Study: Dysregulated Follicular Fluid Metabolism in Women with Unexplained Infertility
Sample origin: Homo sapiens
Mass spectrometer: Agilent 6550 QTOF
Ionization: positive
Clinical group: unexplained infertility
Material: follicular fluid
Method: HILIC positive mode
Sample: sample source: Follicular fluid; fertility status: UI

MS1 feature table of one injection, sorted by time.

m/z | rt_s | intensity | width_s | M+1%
367.2040 | 396 | 6.4e3 | 13 | -
475.1809 | 396 | 6.2e3 | 13 | -
489.2801 | 396 | 6.2e3 | 27 | -
317.1115 | 396 | 5.9e3 | 34 | -
353.2229 | 396 | 5.7e3 | 20 | -
283.1635 | 396 | 5.7e3 | 28 | -
620.3463 | 396 | 5.3e3 | 16 | -
503.2953 | 396 | 5.0e3 | 47 | -
396.2644 | 396 | 4.6e3 | 34 | -
346.1750 | 396 | 4.5e3 | 37 | -
380.2551 | 396 | 4.5e3 | 28 | -
197.1358 | 396 | 4.4e3 | 38 | -
486.2318 | 396 | 3.7e3 | 13 | -
409.2426 | 400 | 8.6e3 | 23 | -
248.1472 | 400 | 8.5e3 | 16 | -
592.3402 | 400 | 8.2e3 | 16 | -
479.2895 | 400 | 8.2e3 | 16 | -
621.3687 | 400 | 7.7e3 | 16 | -
429.1195 | 400 | 7.5e3 | 13 | -
549.3044 | 400 | 7.4e3 | 16 | -
480.2827 | 400 | 6.5e3 | 20 | -
606.3239 | 400 | 6.4e3 | 16 | -
551.3206 | 400 | 6.3e3 | 20 | -
704.4031 | 400 | 5.9e3 | 13 | -
690.3881 | 400 | 5.7e3 | 21 | -
589.2588 | 400 | 5.5e3 | 13 | -
574.3311 | 400 | 5.3e3 | 31 | -
258.1299 | 400 | 5.3e3 | 28 | -
309.0947 | 400 | 5.3e3 | 16 | -
156.1474 | 400 | 4.7e3 | 28 | -
557.2669 | 400 | 4.2e3 | 13 | -
420.2249 | 400 | 4.1e3 | 20 | -
331.1262 | 400 | 4.1e3 | 13 | -
288.8575 | 400 | 3.7e3 | 44 | -
677.3595 | 400 | 3.7e3 | 13 | -
565.3073 | 403 | 8.6e3 | 20 | -
635.3501 | 403 | 8.6e3 | 16 | -
426.2674 | 403 | 8.4e3 | 13 | -
597.3678 | 403 | 8.2e3 | 32 | -
552.3481 | 403 | 8.2e3 | 41 | -
609.3639 | 403 | 8.2e3 | 20 | -
623.3798 | 403 | 8.0e3 | 20 | -
607.3547 | 403 | 7.8e3 | 16 | -
594.3563 | 403 | 7.6e3 | 20 | -
187.1429 | 403 | 7.6e3 | 20 | -
539.3161 | 403 | 7.4e3 | 20 | -
238.1085 | 403 | 7.1e3 | 20 | -
276.0863 | 403 | 6.6e3 | 41 | -
552.3149 | 403 | 6.1e3 | 28 | -
680.4025 | 403 | 5.8e3 | 17 | -
663.3785 | 403 | 5.8e3 | 16 | -
635.3813 | 403 | 5.5e3 | 17 | -
692.4057 | 403 | 5.5e3 | 13 | -
694.4180 | 403 | 5.4e3 | 13 | -
551.2827 | 403 | 5.3e3 | 33 | -
404.8429 | 403 | 5.2e3 | 51 | -
665.3947 | 403 | 5.1e3 | 17 | -
284.8854 | 403 | 5.1e3 | 48 | -
307.1663 | 403 | 4.3e3 | 28 | -
226.1102 | 403 | 4.3e3 | 13 | -
622.3578 | 403 | 4.3e3 | 20 | -
347.1216 | 403 | 4.3e3 | 68 | -
611.3681 | 403 | 4.3e3 | 17 | -
678.3942 | 403 | 4.2e3 | 13 | -
624.3385 | 403 | 3.9e3 | 29 | -
559.5117 | 403 | 3.8e3 | 54 | -
342.2125 | 403 | 3.4e3 | 13 | -
667.3776 | 406 | 8.4e3 | 17 | -
610.3156 | 406 | 8.2e3 | 13 | -
496.2418 | 406 | 7.0e3 | 10 | -
696.4029 | 406 | 6.9e3 | 13 | -
610.3561 | 406 | 6.8e3 | 13 | -
231.1678 | 406 | 6.7e3 | 17 | -
722.4171 | 406 | 6.6e3 | 13 | -
679.3805 | 406 | 6.6e3 | 17 | -
710.4172 | 406 | 6.6e3 | 10 | -
665.3604 | 406 | 5.9e3 | 13 | -
708.4051 | 406 | 5.9e3 | 13 | -
262.9044 | 406 | 5.8e3 | 55 | -
286.1296 | 406 | 5.1e3 | 45 | -
172.1067 | 406 | 4.3e3 | 15 | -
312.1955 | 406 | 3.5e3 | 48 | -
291.1347 | 406 | 3.3e3 | 61 | -
252.1599 | 409 | 6.4e3 | 78 | -
224.1285 | 409 | 5.8e3 | 55 | -
275.0962 | 409 | 5.7e3 | 17 | -
215.1373 | 409 | 3.8e3 | 24 | -
159.1117 | 409 | 3.3e3 | 42 | -
111.0896 | 409 | 2.6e3 | 38 | -
174.0856 | 413 | 5.1e3 | 12 | -
316.1337 | 413 | 4.6e3 | 16 | -
180.9021 | 417 | 2.8e3 | 27 | -
382.8620 | 421 | 6.1e3 | 55 | -
150.1256 | 421 | 2.9e3 | 42 | -
138.1261 | 421 | 1.5e3 | 24 | -
100.0750 | 426 | 8.0e3 | 24 | -
160.1065 | 426 | 6.0e3 | 15 | -
310.1261 | 426 | 5.0e3 | 24 | -
328.1361 | 426 | 3.1e3 | 17 | -
346.1402 | 426 | 2.6e3 | 31 | -
128.0701 | 426 | 2.0e3 | 35 | -
334.7072 | 426 | 2.0e3 | 28 | -
357.2463 | 430 | 7.1e3 | 23 | -
164.0274 | 430 | 5.5e3 | 15 | -
365.2082 | 430 | 5.2e3 | 26 | -
451.2253 | 430 | 4.3e3 | 22 | -
309.1801 | 430 | 4.1e3 | 38 | -
537.5303 | 430 | 3.3e3 | 38 | -
505.3089 | 430 | 3.1e3 | 38 | -
368.2279 | 430 | 2.8e3 | 35 | -
434.2711 | 430 | 2.7e3 | 35 | -
565.5617 | 430 | 2.4e3 | 31 | -
398.2432 | 430 | 2.1e3 | 23 | -
404.7523 | 430 | 2.1e3 | 24 | -
161.1627 | 430 | 1.9e3 | 35 | -
254.1417 | 430 | 1.9e3 | 35 | -
433.2644 | 430 | 1.7e3 | 19 | -
135.0091 | 430 | 1.6e3 | 27 | -
158.0616 | 434 | 7.9e3 | 34 | -
120.0643 | 434 | 7.8e3 | 11 | -
275.1012 | 434 | 7.7e3 | 30 | -
112.0749 | 434 | 5.6e3 | 26 | -
205.1521 | 434 | 5.5e3 | 38 | -
175.0887 | 434 | 5.3e3 | 42 | -
219.0811 | 434 | 5.2e3 | 19 | -
204.0665 | 434 | 5.1e3 | 42 | -
295.1301 | 434 | 4.4e3 | 30 | -
367.2335 | 434 | 3.3e3 | 35 | -
149.0200 | 434 | 2.3e3 | 31 | -
318.1446 | 434 | 2.2e3 | 38 | -
382.2422 | 434 | 2.2e3 | 26 | -
663.4480 | 434 | 2.2e3 | 27 | -
253.1614 | 434 | 1.7e3 | 31 | -
114.1004 | 437 | 7.8e3 | 22 | -
380.1886 | 437 | 6.7e3 | 30 | -
158.1165 | 437 | 6.4e3 | 23 | -
116.1057 | 437 | 6.0e3 | 42 | -
465.2786 | 437 | 5.1e3 | 17 | -
191.0728 | 437 | 5.1e3 | 18 | -
134.0715 | 437 | 5.1e3 | 17 | -
253.1199 | 437 | 4.0e3 | 18 | -
119.0597 | 437 | 3.4e3 | 35 | -
455.1150 | 437 | 3.3e3 | 22 | -
125.0697 | 437 | 3.3e3 | 42 | -
246.1800 | 437 | 2.9e3 | 18 | -
210.1331 | 437 | 2.9e3 | 38 | -
324.1567 | 437 | 2.8e3 | 26 | -
121.0376 | 437 | 2.6e3 | 22 | -
241.1257 | 437 | 2.5e3 | 35 | -
192.0728 | 437 | 2.5e3 | 15 | -
420.2556 | 437 | 2.2e3 | 28 | -
169.0948 | 437 | 1.8e3 | 35 | -
126.1005 | 441 | 8.1e3 | 48 | -
597.3684 | 441 | 7.8e3 | 25 | 37
109.0749 | 441 | 6.6e3 | 22 | -
205.1272 | 441 | 6.5e3 | 30 | -
611.3816 | 441 | 4.7e3 | 25 | -
453.2532 | 441 | 4.6e3 | 36 | -
682.4202 | 441 | 4.1e3 | 22 | -
425.2574 | 441 | 3.9e3 | 35 | -
640.4026 | 441 | 3.8e3 | 14 | -
540.3412 | 441 | 3.8e3 | 18 | -
467.2802 | 441 | 3.2e3 | 22 | -
652.4024 | 441 | 3.1e3 | 14 | -
753.4588 | 441 | 3.0e3 | 22 | -
539.3271 | 441 | 2.8e3 | 18 | -
447.1862 | 441 | 2.7e3 | 18 | -
524.2880 | 441 | 2.7e3 | 18 | -
527.3310 | 441 | 2.7e3 | 14 | -
115.0861 | 441 | 2.7e3 | 42 | -
498.3353 | 441 | 2.5e3 | 14 | -
342.2179 | 441 | 2.5e3 | 26 | -
765.4589 | 441 | 2.4e3 | 18 | -
595.3499 | 441 | 2.2e3 | 22 | -
563.2827 | 441 | 2.1e3 | 22 | -
633.3699 | 441 | 2.1e3 | 18 | -
592.3453 | 441 | 1.8e3 | 14 | -
692.4071 | 441 | 1.8e3 | 14 | -
781.4586 | 441 | 1.7e3 | 18 | -
305.1111 | 444 | 8.7e3 | 22 | -
625.3669 | 444 | 8.2e3 | 25 | 39
102.0537 | 444 | 8.1e3 | 18 | -
668.4063 | 444 | 6.6e3 | 21 | 41
229.1163 | 444 | 6.5e3 | 33 | -
191.1371 | 444 | 5.3e3 | 21 | -
739.4437 | 444 | 4.4e3 | 14 | -
552.3408 | 444 | 4.1e3 | 49 | 53
133.0956 | 444 | 3.4e3 | 35 | -
112.0461 | 444 | 3.2e3 | 42 | -
157.1061 | 444 | 3.2e3 | 22 | -
293.1495 | 444 | 2.9e3 | 38 | -
751.4445 | 444 | 2.8e3 | 18 | -
384.2603 | 444 | 2.2e3 | 22 | -
624.3878 | 444 | 2.0e3 | 14 | -
665.3606 | 444 | 1.9e3 | 18 | -
166.0517 | 454 | 4.7e3 | 25 | -
192.0544 | 459 | 7.3e3 | 14 | -
745.2647 | 459 | 3.4e3 | 14 | -
246.0930 | 459 | 2.9e3 | 14 | -
265.1009 | 462 | 6.5e3 | 14 | -
